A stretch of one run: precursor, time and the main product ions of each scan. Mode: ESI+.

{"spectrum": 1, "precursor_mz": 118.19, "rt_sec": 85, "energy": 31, "mz": [100.04, 72.12], "height": [18, 100]}

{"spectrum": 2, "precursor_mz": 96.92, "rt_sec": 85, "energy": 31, "mz": [97.17, 79.14, 76.31, 69.08, 68.19, 67.29, 55.17], "height": [14, 94, 4, 100, 5, 6, 30]}

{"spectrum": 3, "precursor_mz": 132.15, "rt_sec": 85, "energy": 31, "mz": [86.14], "height": [100]}

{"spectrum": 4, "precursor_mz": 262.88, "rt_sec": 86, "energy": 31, "mz": [230.92, 187.01, 173.06, 132.13], "height": [11, 4, 5, 100]}

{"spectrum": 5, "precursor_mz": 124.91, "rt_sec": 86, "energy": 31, "mz": [125.26, 109.03, 108.12, 107.16, 98.18, 97.20, 96.29, 95.14, 93.11, 84.03, 83.13, 82.05, 81.17, 80.32, 69.07, 59.28, 57.19], "height": [10, 12, 96, 54, 23, 100, 20, 22, 25, 13, 28, 54, 24, 6, 26, 5, 30]}

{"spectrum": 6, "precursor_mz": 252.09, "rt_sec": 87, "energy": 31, "mz": [235.11, 234.10, 207.07, 206.04, 192.15, 188.12, 162.14, 136.06], "height": [10, 100, 6, 57, 13, 6, 32, 35]}

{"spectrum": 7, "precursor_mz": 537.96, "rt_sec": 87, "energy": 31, "mz": [529.07, 406.78, 406.01, 244.99], "height": [14, 37, 9, 100]}

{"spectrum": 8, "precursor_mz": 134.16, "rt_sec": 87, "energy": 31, "mz": [88.18, 87.14, 86.18], "height": [9, 100, 50]}

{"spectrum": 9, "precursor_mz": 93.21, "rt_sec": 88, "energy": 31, "mz": [77.19, 75.17], "height": [28, 100]}

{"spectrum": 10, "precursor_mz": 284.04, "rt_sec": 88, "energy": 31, "mz": [152.08], "height": [100]}

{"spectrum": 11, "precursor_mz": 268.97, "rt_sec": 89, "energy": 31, "mz": [137.10], "height": [100]}

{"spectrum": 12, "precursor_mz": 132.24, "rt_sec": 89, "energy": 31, "mz": [86.24], "height": [100]}

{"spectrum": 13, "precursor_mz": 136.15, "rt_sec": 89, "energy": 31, "mz": [90.16, 89.14], "height": [16, 100]}

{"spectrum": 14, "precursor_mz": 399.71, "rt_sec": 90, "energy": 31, "mz": [389.84, 383.20, 382.23, 381.06, 368.21, 367.50, 365.17, 354.19, 349.24, 327.24, 322.04, 293.96, 288.74, 279.05, 273.13, 268.17, 249.91, 237.23, 236.35, 183.21, 153.06, 137.13], "height": [17, 21, 100, 31, 65, 51, 15, 15, 15, 23, 15, 18, 20, 13, 16, 40, 25, 26, 12, 14, 20, 12]}

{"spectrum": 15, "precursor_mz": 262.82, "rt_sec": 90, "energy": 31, "mz": [245.10, 243.92, 235.12, 230.88, 221.23, 219.04, 218.00, 216.99, 216.01, 212.86, 204.08, 187.07, 186.06, 185.02, 173.03, 171.89, 158.19, 152.15, 149.26, 148.17, 132.16, 131.01], "height": [20, 68, 7, 100, 8, 6, 16, 33, 55, 9, 57, 38, 7, 9, 52, 10, 6, 7, 7, 6, 47, 16]}

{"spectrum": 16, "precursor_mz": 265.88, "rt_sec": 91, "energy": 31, "mz": [266.05, 257.27, 250.98, 249.16, 248.10, 247.05, 237.01, 234.09, 233.01, 229.15, 223.07, 222.15, 220.11, 218.98, 192.13, 191.04, 176.07, 150.16, 135.22, 134.23, 133.17, 132.11], "height": [7, 7, 48, 14, 15, 24, 9, 14, 6, 5, 5, 6, 8, 51, 24, 100, 8, 10, 24, 9, 6, 70]}

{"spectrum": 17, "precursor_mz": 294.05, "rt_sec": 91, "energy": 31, "mz": [276.17], "height": [100]}

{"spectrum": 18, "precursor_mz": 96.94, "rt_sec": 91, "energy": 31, "mz": [69.14, 68.18], "height": [100, 5]}

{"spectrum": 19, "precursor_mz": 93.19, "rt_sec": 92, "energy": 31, "mz": [75.12, 57.10], "height": [100, 12]}

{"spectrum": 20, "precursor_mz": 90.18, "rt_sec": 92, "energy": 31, "mz": [72.04, 62.15, 61.41], "height": [100, 32, 21]}

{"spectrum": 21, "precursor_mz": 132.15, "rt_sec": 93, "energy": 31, "mz": [86.16], "height": [100]}

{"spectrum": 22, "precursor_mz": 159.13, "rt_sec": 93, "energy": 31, "mz": [141.08, 117.10, 100.10, 99.16], "height": [21, 11, 63, 100]}

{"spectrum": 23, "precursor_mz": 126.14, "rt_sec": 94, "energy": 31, "mz": [109.07], "height": [100]}

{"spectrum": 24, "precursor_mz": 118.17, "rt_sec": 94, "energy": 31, "mz": [72.13], "height": [100]}

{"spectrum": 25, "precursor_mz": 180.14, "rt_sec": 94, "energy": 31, "mz": [180.09, 165.22, 163.17, 162.22, 161.13, 152.11, 150.94, 138.22, 137.19, 135.15, 134.15, 133.15, 132.07, 110.05], "height": [49, 8, 100, 64, 11, 15, 9, 11, 86, 26, 50, 36, 8, 16]}

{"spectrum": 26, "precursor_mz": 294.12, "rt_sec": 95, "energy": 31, "mz": [276.17], "height": [100]}

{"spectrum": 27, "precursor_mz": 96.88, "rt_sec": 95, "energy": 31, "mz": [97.10, 79.08, 69.14, 67.21, 55.10], "height": [8, 100, 67, 4, 28]}

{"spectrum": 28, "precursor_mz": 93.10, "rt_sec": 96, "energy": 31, "mz": [75.05, 57.16], "height": [100, 13]}

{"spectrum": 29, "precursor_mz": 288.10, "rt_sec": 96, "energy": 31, "mz": [270.13], "height": [100]}

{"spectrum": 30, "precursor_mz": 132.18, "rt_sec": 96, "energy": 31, "mz": [86.15], "height": [100]}

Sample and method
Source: Rattus norvegicus
Instrument: Thermo Q Exactive Orbitrap
Method: positive mode, reversed phase C18-PFP
Material: brain tissue
Sample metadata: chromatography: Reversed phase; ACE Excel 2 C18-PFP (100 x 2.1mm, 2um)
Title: Cocaine administration and withdrawal
